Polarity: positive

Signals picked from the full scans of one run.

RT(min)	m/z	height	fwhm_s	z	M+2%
0.70	110.001	7.8e2	4	-	-
0.70	182.962	3.8e2	3	-	-
0.70	643.872	1.1e2	3	-	-
0.70	410.925	8.2e1	3	-	-
0.70	412.924	7.6e1	4	-	-
0.71	223.988	4.6e2	4	-	-
0.71	200.973	3.1e2	4	-	-
0.71	640.881	2.9e2	3	1	60
0.71	112.006	2.7e2	5	1	-
0.71	638.882	2.6e2	3	-	-
0.71	639.885	2.1e2	3	-	-
0.71	382.928	1.9e2	4	-	-
0.71	254.942	1.9e2	4	-	-
0.71	224.991	1.6e2	3	-	-
0.71	225.987	1.6e2	3	-	-
0.71	671.834	1.6e2	3	1	47
0.71	114.989	1.6e2	5	-	-
0.71	669.835	1.6e2	4	-	-
0.71	183.964	1.3e2	4	-	-
0.71	128.021	1.3e2	5	-	-
0.71	268.949	1.3e2	4	-	-
0.71	670.836	1.2e2	3	-	-
0.71	202.971	1.2e2	4	-	-
0.71	415.879	9.8e1	3	-	-
0.71	231.926	8.9e1	4	-	-
0.71	270.947	7.7e1	4	-	-
0.71	644.853	7.3e1	4	1	-
0.72	111.009	3.0e2	4	-	-
0.72	213.916	2.2e2	3	-	-
0.72	140.962	2.1e2	4	-	-
0.72	184.961	1.4e2	3	-	-
0.72	201.977	1.1e2	3	-	-
0.72	414.881	8.8e1	3	-	-
0.72	112.968	8.5e1	4	-	-
0.72	524.902	6.3e1	4	-	-
0.73	151.037	1.3e2	5	-	-
0.73	214.915	8.1e1	5	-	-
0.73	255.942	7.1e1	2	-	-
0.73	269.949	6.0e1	4	-	-
0.73	296.941	5.9e1	4	-	-
0.77	610.723	1.8e2	3	-	-
0.77	510.785	1.3e2	3	-	-
0.77	426.821	9.1e1	3	-	-
0.77	594.744	8.3e1	2	-	-
0.78	526.757	5.2e2	3	-	-
0.78	274.873	4.6e2	4	-	-
0.78	694.679	1.8e2	3	-	-
0.78	778.643	1.6e2	4	-	-
0.78	444.793	1.5e2	3	-	-
0.78	358.835	1.4e2	3	-	-
0.78	780.640	1.3e2	3	-	-
0.78	1032.523	1.2e2	3	1	-
0.78	678.706	8.3e1	3	-	-
0.78	360.830	6.3e1	2	-	-
0.79	290.845	3.4e3	4	1	35
0.79	206.880	1.9e3	3	-	-
0.79	542.728	1.2e3	4	1	56
0.79	122.923	1.1e3	4	-	-
0.79	442.796	3.8e2	3	-	-
0.79	626.692	1.9e2	2	-	-
0.79	718.610	1.6e2	2	-	-
0.79	190.913	1.5e2	4	-	-
0.79	862.601	1.5e2	3	-	-
0.79	868.565	1.4e2	2	-	-
0.79	964.533	1.3e2	3	-	-
0.79	532.716	1.3e2	2	-	-
0.79	946.564	1.3e2	3	-	-
0.79	276.873	1.2e2	3	-	-
0.79	952.526	1.2e2	2	-	-
0.79	612.718	1.0e2	3	-	-
0.79	1114.481	9.7e1	3	-	-
0.79	1208.419	8.1e1	2	-	-
0.79	1202.441	7.5e1	2	-	-
0.79	1282.395	6.3e1	3	-	-
0.79	1106.462	6.3e1	2	-	-
0.79	1104.483	6.1e1	3	-	-
0.79	1536.299	6.0e1	3	-	-
0.79	458.768	9.9e2	3	-	-
0.79	208.885	6.5e2	3	-	-
0.79	460.767	4.6e2	3	-	-
0.79	380.767	2.5e2	2	-	-
0.79	124.924	2.2e2	4	-	-
0.79	374.808	2.1e2	3	-	-
0.79	710.652	1.8e2	3	-	-
0.79	294.847	1.7e2	3	-	-
0.79	794.615	1.6e2	3	-	-
0.79	364.792	8.4e1	2	-	-
0.79	1300.398	7.0e1	3	-	-
0.79	1050.499	6.8e1	4	-	-
0.80	212.847	3.0e2	4	-	-
0.81	214.846	9.8e1	4	-	-
0.82	185.033	4.8e2	2	-	-
0.82	171.017	4.0e2	2	-	-
0.82	222.029	2.5e2	2	-	-
0.83	446.758	1.2e2	2	-	-
0.83	105.111	8.9e1	3	-	-
0.83	133.061	7.5e1	2	-	-
0.84	184.075	1.6e2	3	-	-
0.85	258.110	1.6e2	3	-	-
0.85	148.058	5.8e2	3	1	-
